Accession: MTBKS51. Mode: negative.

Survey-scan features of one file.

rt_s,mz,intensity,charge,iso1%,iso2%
52,197.916,3.1e2,-,-,-
52,259.019,1.5e2,-,-,-
53,353.086,1.6e2,-,-,-
53,466.798,8.0e1,-,-,-
53,107.993,6.1e1,-,-,-
54,194.942,1.1e2,-,-,-
54,165.037,6.7e1,-,-,-
54,261.069,2.8e2,-,-,-
55,606.068,1.6e2,-,-,-
55,602.995,1.5e2,-,-,-
55,565.040,6.0e2,-,-,-
55,316.736,3.1e2,-,-,-
55,700.971,9.2e1,-,-,-
55,126.905,6.2e1,-,-,-
56,575.007,3.9e2,-,-,-
56,232.894,2.7e2,-,-,-
56,379.082,2.3e2,-,-,-
56,918.110,1.0e2,-,-,-
57,778.144,3.3e3,1,26,19
57,438.029,2.6e3,-,-,-
57,423.025,8.6e2,-,-,-
57,764.131,7.6e2,-,-,-
57,781.185,6.6e2,1,34,-
57,404.096,6.3e2,1,19,-
57,377.080,6.2e2,-,-,-
57,859.063,5.6e2,-,-,-
57,940.200,5.0e2,-,-,-
57,1253.152,2.0e2,-,-,-
57,557.950,1.7e2,-,-,-
57,1256.186,1.6e2,-,-,-
57,534.008,1.6e2,-,-,-
57,179.053,1.5e2,-,-,-
57,643.165,1.5e2,1,27,-
57,194.929,1.3e2,-,-,-
57,1049.183,1.2e2,-,-,-
57,1004.206,1.1e2,-,-,-
57,1239.141,1.0e2,-,-,-
57,242.076,8.0e1,-,-,-
57,535.025,7.1e1,-,-,-
57,1019.154,6.8e1,-,-,-
57,323.026,6.6e1,-,-,-
57,437.040,2.7e3,-,-,-
57,911.032,2.2e3,1,31,38
57,873.078,1.1e3,1,34,36
57,424.019,9.4e2,1,15,-
57,897.017,7.9e2,1,35,41
57,372.038,6.1e2,1,15,-
57,404.100,2.9e2,1,41,-
57,915.050,2.6e2,-,-,-
57,861.066,2.0e2,-,-,-
57,337.073,1.9e2,-,-,-
57,515.993,1.9e2,-,-,-
57,1080.220,1.5e2,-,-,-
57,358.025,1.2e2,-,-,-
57,883.011,8.9e1,-,-,-
57,1100.144,7.8e1,1,74,-
57,503.158,7.8e1,-,-,-
57,831.055,7.1e1,-,-,-
57,976.168,7.0e1,-,-,-
57,323.023,6.0e1,-,-,-
58,341.103,6.9e2,1,23,-
58,540.048,1.6e2,-,-,-
58,509.973,8.7e1,-,-,-
58,1032.954,7.0e1,-,-,-
58,571.961,8.2e2,1,17,27
58,1046.967,1.7e2,-,-,-
58,1048.962,1.1e2,-,-,-
58,1049.995,1.1e2,-,-,-
58,672.931,7.6e1,-,-,-
58,952.027,6.0e1,-,-,-
59,707.892,2.3e2,-,-,-
59,133.011,2.1e2,-,-,-
59,710.910,9.2e1,-,-,-
60,566.044,1.2e2,-,-,-
61,115.001,1.3e2,-,-,-
61,232.888,1.3e2,-,-,-
62,602.998,6.9e1,-,-,-
78,424.018,7.7e2,1,16,9
78,883.006,2.2e2,1,36,-
79,423.026,7.4e2,-,-,-
79,358.023,1.9e2,-,-,-
79,897.020,7.4e1,-,-,-
79,643.165,1.3e2,-,-,-
81,390.048,9.3e1,-,-,-
81,337.074,2.4e2,1,21,-
83,167.020,7.5e1,-,-,-
88,272.085,2.1e2,-,-,-
88,344.028,1.9e2,-,-,-
88,359.993,1.6e2,-,-,-
88,306.070,7.0e2,1,17,8
88,254.076,1.3e2,-,-,-
88,210.087,6.5e1,-,-,-
88,651.110,6.4e1,1,30,24
88,128.033,6.2e1,-,-,-
89,358.985,1.9e2,-,-,-
89,666.066,1.5e2,1,68,-
90,781.070,9.8e1,-,-,-
90,143.044,8.1e1,-,-,-
91,796.024,6.5e1,-,-,-
92,571.962,6.1e1,-,-,-
